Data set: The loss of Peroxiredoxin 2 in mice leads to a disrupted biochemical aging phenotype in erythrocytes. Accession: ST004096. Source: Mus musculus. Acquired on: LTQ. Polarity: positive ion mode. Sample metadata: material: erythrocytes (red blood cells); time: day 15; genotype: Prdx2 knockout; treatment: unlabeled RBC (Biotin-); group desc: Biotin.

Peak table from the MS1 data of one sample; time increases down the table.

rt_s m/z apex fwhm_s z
275 310.1 1.3e4 4 -
275 566.3 1.3e4 4 -
275 559.3 1.1e4 2 -
275 104.2 7.1e4 2 -
275 811.0 6.2e4 7 1
275 229.1 5.6e4 3 -
275 273.2 4.1e4 2 -
275 433.3 3.9e4 2 1
275 447.2 2.5e4 3 1
275 247.1 2.5e4 3 -
275 375.3 2.1e4 2 -
275 319.2 2.0e4 2 -
275 289.1 2.0e4 6 -
275 275.2 1.9e4 2 -
275 305.2 1.8e4 8 -
275 303.2 1.8e4 3 -
275 496.0 1.4e4 2 -
275 807.2 1.4e4 2 1
275 548.7 1.3e4 2 -
275 565.4 1.3e4 2 -
275 495.2 1.3e4 2 -
275 606.1 1.2e4 2 -
275 365.1 1.1e4 2 -
275 561.1 1.1e4 3 -
275 494.5 1.1e4 2 -
275 349.2 1.1e4 3 -
275 640.8 1.1e4 2 -
275 804.6 1.1e4 4 -
276 490.1 4.9e4 2 1
276 372.3 3.4e4 2 -
276 216.2 2.9e4 4 -
276 575.6 2.2e4 4 -
276 567.1 1.9e4 3 1
276 327.2 1.8e4 9 -
276 569.8 1.1e4 3 -
276 373.3 3.3e4 2 -
276 155.1 3.3e4 63 -
276 536.3 3.1e4 2 1
276 573.2 2.8e4 3 -
276 576.3 2.2e4 3 1
276 392.1 2.0e4 9 -
276 306.2 1.7e4 3 -
276 386.4 1.3e4 4 -
276 371.3 1.3e4 3 -
276 574.6 1.1e4 4 -
276 584.0 3.2e4 2 -
276 393.3 1.7e4 5 -
276 591.1 1.4e4 2 -
276 576.1 1.3e4 4 -
276 568.9 1.2e4 6 -
276 465.2 1.2e4 2 -
277 412.1 3.7e4 3 -
277 284.2 3.5e4 2 -
277 595.0 3.4e4 2 -
277 598.6 2.3e4 3 -
277 596.0 2.7e4 2 -
277 312.2 2.2e4 5 -
277 253.2 2.1e4 28 -
277 598.0 1.9e4 4 -
277 577.9 1.7e4 2 -
277 813.5 1.2e4 4 -
277 446.3 1.1e4 3 -
278 337.2 6.8e4 2 -
278 220.1 4.4e4 4 -
278 605.9 3.6e4 2 1
278 329.1 3.5e4 2 -
278 644.1 3.2e4 3 -
278 338.2 3.1e4 2 -
278 335.2 2.3e4 3 -
278 323.3 2.1e4 32 -
278 416.3 1.8e4 2 -
278 398.1 1.7e4 2 -
278 643.1 1.6e4 3 -
278 328.2 1.6e4 6 -
278 374.2 1.6e4 4 -
278 538.1 1.4e4 2 -
278 415.4 1.3e4 2 -
278 600.9 1.2e4 3 -
278 406.2 1.2e4 7 -
278 429.2 1.1e4 3 -
278 126.2 1.1e4 3 -
278 269.2 8.4e4 2 -
278 313.2 5.7e4 2 -
278 410.1 3.3e4 12 -
278 604.6 2.5e4 2 -
278 286.1 2.4e4 13 -
278 597.3 2.2e4 2 -
278 345.1 1.7e4 2 -
278 455.0 1.5e4 19 -
278 343.7 1.4e4 6 -
278 414.1 1.4e4 5 -
278 610.0 1.3e4 2 -
278 368.3 1.2e4 6 -
278 411.8 6.1e4 7 -
278 261.1 3.4e4 3 -
278 267.2 3.0e4 2 -
278 408.8 2.2e4 4 -
278 423.2 1.7e4 3 -
278 643.7 1.4e4 4 -
278 618.4 1.2e4 4 -
